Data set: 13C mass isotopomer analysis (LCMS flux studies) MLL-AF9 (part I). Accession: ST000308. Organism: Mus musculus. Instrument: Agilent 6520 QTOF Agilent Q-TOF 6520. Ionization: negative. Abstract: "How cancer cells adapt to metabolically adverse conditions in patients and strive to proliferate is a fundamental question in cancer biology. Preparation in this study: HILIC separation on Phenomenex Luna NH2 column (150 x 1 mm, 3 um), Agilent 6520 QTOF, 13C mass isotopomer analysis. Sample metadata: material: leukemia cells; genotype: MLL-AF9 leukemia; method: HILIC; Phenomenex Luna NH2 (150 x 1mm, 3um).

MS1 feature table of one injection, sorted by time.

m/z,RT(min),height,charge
779.564,30.95,1.6e3,-
288.067,30.95,1.4e3,-
317.095,30.95,1.3e3,-
644.440,30.95,1.3e3,-
330.918,30.99,3.4e3,-
695.467,31.00,1.2e3,-
829.592,31.02,1.3e3,-
316.060,31.02,1.2e3,-
441.273,31.04,2.4e3,-
271.099,31.04,2.3e3,-
330.077,31.04,1.6e3,-
171.138,31.05,1.5e3,-
329.094,31.07,2.1e3,-
345.089,31.09,3.4e3,-
526.321,31.09,2.6e3,-
683.568,31.09,1.9e3,-
1161.306,31.09,1.2e3,-
248.045,31.12,1.4e3,-
210.931,31.12,1.3e3,-
544.469,31.12,1.3e3,-
227.200,31.12,1.3e3,-
679.529,31.12,1.3e3,-
586.504,31.14,2.1e3,-
407.155,31.14,1.3e3,-
479.174,31.14,1.2e3,-
726.533,31.17,3.9e3,-
527.315,31.17,3.1e3,-
677.523,31.17,2.7e3,-
197.806,31.17,1.3e3,-
317.094,31.20,1.2e3,-
519.270,31.22,2.4e3,-
804.571,31.22,1.4e3,-
587.502,31.22,1.3e3,-
764.572,31.25,1.8e3,1
325.183,31.25,1.7e3,-
347.092,31.25,1.7e3,-
707.518,31.25,1.3e3,-
1162.308,31.25,1.2e3,-
766.544,31.27,2.5e3,-
347.087,31.27,1.7e3,-
528.317,31.29,1.2e3,-
518.279,31.30,3.9e3,-
439.282,31.30,2.7e3,1
678.537,31.30,1.3e3,-
210.932,31.35,1.6e3,-
519.269,31.37,2.2e3,-
331.101,31.37,2.0e3,-
330.084,31.37,1.6e3,-
670.455,31.37,1.4e3,-
466.172,31.39,1.5e3,-
688.615,31.39,1.4e3,-
328.032,31.40,1.4e3,-
519.274,31.42,2.4e3,-
695.472,31.42,1.7e3,-
543.473,31.42,1.3e3,-
654.558,31.44,2.2e3,-
586.509,31.44,1.7e3,-
728.531,31.47,3.3e3,1
542.469,31.49,3.0e3,-
733.567,31.49,1.5e3,-
655.555,31.49,1.3e3,-
1163.304,31.49,1.2e3,-
539.323,31.50,1.8e3,-
779.569,31.54,1.6e3,-
864.652,31.54,1.4e3,-
793.563,31.54,1.4e3,-
316.063,31.55,1.2e3,-
705.525,31.55,1.2e3,-
727.529,31.57,2.5e3,-
688.604,31.57,1.4e3,-
658.565,31.59,1.9e3,-
586.503,31.59,1.8e3,-
788.552,31.59,1.6e3,-
643.431,31.62,1.7e3,1
248.042,31.62,1.3e3,-
774.559,31.64,4.7e3,-
828.589,31.64,2.2e3,-
771.571,31.64,1.9e3,-
688.614,31.65,1.7e3,-
249.974,31.65,1.6e3,-
687.596,31.67,2.4e3,-
580.080,31.67,1.7e3,-
523.113,31.67,1.4e3,-
400.052,31.67,1.3e3,-
719.475,31.67,1.2e3,-
792.563,31.70,3.0e3,-
261.055,31.70,2.2e3,-
737.531,31.70,2.0e3,-
586.512,31.70,1.5e3,1
878.524,31.70,1.4e3,-
330.079,31.72,2.0e3,-
776.570,31.74,1.6e3,-
688.603,31.74,1.5e3,-
657.545,31.75,2.6e3,-
764.568,31.77,1.2e3,1
658.561,31.79,2.0e3,-
359.115,31.79,1.4e3,-
519.266,31.80,1.3e3,-
791.543,31.82,4.6e3,-
1027.361,31.82,2.3e3,1
830.590,31.82,1.7e3,-
669.600,31.82,1.3e3,-
445.226,31.87,1.9e3,-
401.043,31.89,1.9e3,-
336.897,31.89,1.2e3,-
289.059,31.90,2.7e3,-
593.130,31.90,1.2e3,-
193.052,31.92,1.2e3,-
407.154,31.94,1.4e3,-
248.043,31.97,1.3e3,-
629.542,32.00,1.5e3,-
704.545,32.00,1.2e3,-
1026.362,32.02,4.2e3,-
347.089,32.02,1.8e3,-
751.544,32.04,2.3e3,-
235.182,32.05,1.5e3,-
705.535,32.05,1.2e3,-
128.035,32.05,1.2e3,-
443.234,32.07,2.9e3,-
599.444,32.07,1.3e3,-
119.035,32.09,3.7e3,-
678.533,32.09,1.2e3,-
658.564,32.10,2.2e3,-
289.057,32.12,2.4e3,-
605.457,32.12,1.6e3,-
121.029,32.14,1.2e3,-
466.144,32.15,2.0e3,-
736.531,32.17,2.9e3,-
629.541,32.19,1.3e3,-
260.917,32.20,1.6e3,-
677.529,32.22,2.5e3,-
695.467,32.22,2.0e3,-
733.564,32.22,1.4e3,-
658.570,32.24,2.0e3,-
517.148,32.24,1.8e3,-
276.931,32.25,1.7e3,-
662.530,32.27,2.8e3,-
400.050,32.27,1.3e3,-
325.187,32.29,1.2e3,-
331.100,32.30,1.9e3,-
314.905,32.30,1.6e3,-
679.535,32.30,1.3e3,-
539.320,32.34,1.3e3,1
330.918,32.35,3.4e3,-
329.092,32.35,2.4e3,-
630.541,32.35,1.5e3,-
687.595,32.37,2.5e3,-
580.084,32.37,1.6e3,-
332.915,32.39,1.9e3,-
316.062,32.39,1.4e3,-
312.907,32.40,3.0e3,-
519.272,32.40,1.6e3,-
325.181,32.40,1.5e3,-
372.133,32.40,1.2e3,-
997.014,32.42,2.2e3,-
210.932,32.44,1.8e3,-
793.570,32.44,1.3e3,-
293.175,32.44,1.2e3,-
444.236,32.45,1.4e3,-
671.620,32.45,1.4e3,-
688.610,32.47,1.6e3,-
539.323,32.50,1.5e3,1
865.598,32.50,1.4e3,-
802.576,32.50,1.2e3,-
519.267,32.54,1.5e3,-
599.442,32.54,1.2e3,-
778.583,32.57,4.4e3,-
289.059,32.57,2.4e3,-
672.605,32.57,1.2e3,-
658.554,32.59,1.8e3,-
819.609,32.59,1.6e3,-
248.044,32.59,1.5e3,-
176.042,32.59,1.4e3,-
328.033,32.59,1.2e3,-
757.555,32.60,1.8e3,-
769.543,32.60,1.4e3,-
257.924,32.64,2.9e3,-
835.626,32.64,1.4e3,-
639.209,32.65,1.7e3,1
286.910,32.65,1.5e3,-
314.904,32.65,1.4e3,-
389.121,32.67,1.2e3,-
737.537,32.69,1.3e3,-
779.588,32.70,2.4e3,-
712.526,32.70,1.5e3,-
705.544,32.70,1.5e3,-
687.596,32.72,2.3e3,-
260.917,32.72,1.3e3,-
171.137,32.74,1.7e3,-
831.284,32.74,1.4e3,-
257.923,32.75,2.8e3,-
687.607,32.77,2.8e3,-
129.091,32.77,1.2e3,-
290.061,32.80,1.2e3,-
655.553,32.82,1.4e3,-
517.148,32.85,1.9e3,-
796.561,32.85,1.3e3,-
389.307,32.85,1.3e3,-
276.050,32.87,1.2e3,-
235.180,32.89,2.0e3,-
629.545,32.89,1.5e3,-
276.930,32.90,1.3e3,-
635.493,32.90,1.3e3,-
523.110,32.92,1.6e3,-
658.554,32.92,1.5e3,-
516.155,32.94,1.4e3,-
700.506,32.95,2.4e3,-
271.153,32.97,1.5e3,-
730.573,32.97,1.5e3,-
370.243,33.00,1.4e3,-
289.059,33.02,2.1e3,-
288.067,33.02,1.2e3,-
756.553,33.04,4.3e3,-
629.535,33.04,1.3e3,-
667.596,33.05,1.8e3,-
290.063,33.05,1.2e3,-
466.140,33.09,2.0e3,1
525.142,33.09,1.4e3,-
823.582,33.10,1.9e3,-
260.919,33.10,1.4e3,-
479.172,33.10,1.2e3,-
235.181,33.12,1.7e3,-
835.631,33.14,1.4e3,-
311.169,33.22,1.5e3,-
698.519,33.22,1.2e3,-
257.923,33.24,2.2e3,-
704.558,33.24,1.3e3,-
669.603,33.25,1.4e3,-
892.639,33.27,2.6e3,-
658.558,33.27,1.9e3,-
311.166,33.27,1.3e3,-
198.953,33.27,1.2e3,-
286.908,33.30,1.2e3,-
718.529,33.32,2.3e3,-
249.972,33.32,1.4e3,-
274.051,33.34,2.6e3,-
866.587,33.37,2.1e3,-
851.658,33.42,1.3e3,-
389.306,33.42,1.3e3,-
465.151,33.44,4.5e3,-
605.466,33.47,1.6e3,-
805.987,33.49,3.8e3,-
445.134,33.52,2.3e3,-
906.634,33.54,3.6e3,1
370.242,33.54,1.2e3,-
657.533,33.55,3.1e3,-
359.116,33.55,1.3e3,-
831.290,33.57,1.4e3,-
670.616,33.59,3.1e3,-
679.539,33.59,1.4e3,-
665.530,33.59,1.4e3,-
516.280,33.59,1.2e3,-
705.550,33.60,1.3e3,-
257.924,33.62,2.2e3,-
757.559,33.62,1.5e3,-
407.155,33.62,1.3e3,-
193.053,33.64,1.4e3,-
329.089,33.65,1.9e3,-
678.543,33.65,1.5e3,-
556.485,33.65,1.4e3,-
669.457,33.65,1.3e3,-
672.606,33.65,1.3e3,-
865.585,33.67,3.7e3,-
822.597,33.67,2.0e3,-
444.234,33.69,1.3e3,-
271.099,33.70,2.6e3,-
725.514,33.70,1.6e3,-
669.600,33.70,1.5e3,-
603.474,33.70,1.5e3,-
675.336,33.70,1.3e3,1
331.099,33.72,1.9e3,-
679.534,33.74,1.4e3,-
639.210,33.74,1.3e3,-
635.498,33.74,1.3e3,-
658.562,33.77,1.8e3,-
629.527,33.77,1.4e3,-
769.548,33.84,2.5e3,-
679.539,33.84,1.3e3,-
311.167,33.85,1.6e3,-
259.922,33.85,1.3e3,-
443.235,33.87,2.8e3,-
703.517,33.89,1.9e3,-
466.144,33.90,1.8e3,-
260.917,33.90,1.4e3,-
516.153,33.92,1.4e3,-
260.920,33.92,1.3e3,-
326.035,33.94,2.3e3,-
639.204,33.95,1.4e3,-
556.486,33.95,1.2e3,-
824.500,33.97,1.9e3,-
129.091,33.99,1.2e3,-
235.182,34.00,1.4e3,-
259.920,34.02,1.7e3,-
712.528,34.02,1.6e3,-
210.931,34.04,1.7e3,-
517.152,34.05,1.7e3,-
658.559,34.07,1.9e3,-
642.591,34.07,1.6e3,-
672.612,34.07,1.4e3,-
700.508,34.09,1.8e3,-
793.572,34.09,1.8e3,-
605.465,34.09,1.7e3,-
143.106,34.10,2.3e3,-
249.973,34.10,1.2e3,-
603.477,34.14,1.9e3,1
210.933,34.15,1.5e3,-
824.593,34.17,1.2e3,-
822.612,34.20,1.9e3,-
248.042,34.20,1.4e3,-
316.063,34.29,1.3e3,-
271.153,34.30,1.4e3,-
672.603,34.32,1.6e3,-
773.157,34.32,1.3e3,-
672.612,34.34,1.5e3,-
466.143,34.35,1.8e3,-
800.510,34.35,1.4e3,-
639.206,34.37,1.4e3,-
871.674,34.45,1.3e3,-
210.931,34.47,1.9e3,-
259.920,34.49,1.7e3,-
639.213,34.49,1.3e3,-
629.508,34.55,1.4e3,-
466.125,34.59,1.7e3,-
773.148,34.59,1.5e3,-
235.180,34.64,1.8e3,-
619.439,34.67,1.3e3,-
311.168,34.74,1.3e3,-
311.164,34.79,1.2e3,-
286.908,34.82,1.6e3,-
259.919,34.89,1.7e3,-
667.290,34.89,1.3e3,-
516.148,34.92,1.3e3,-
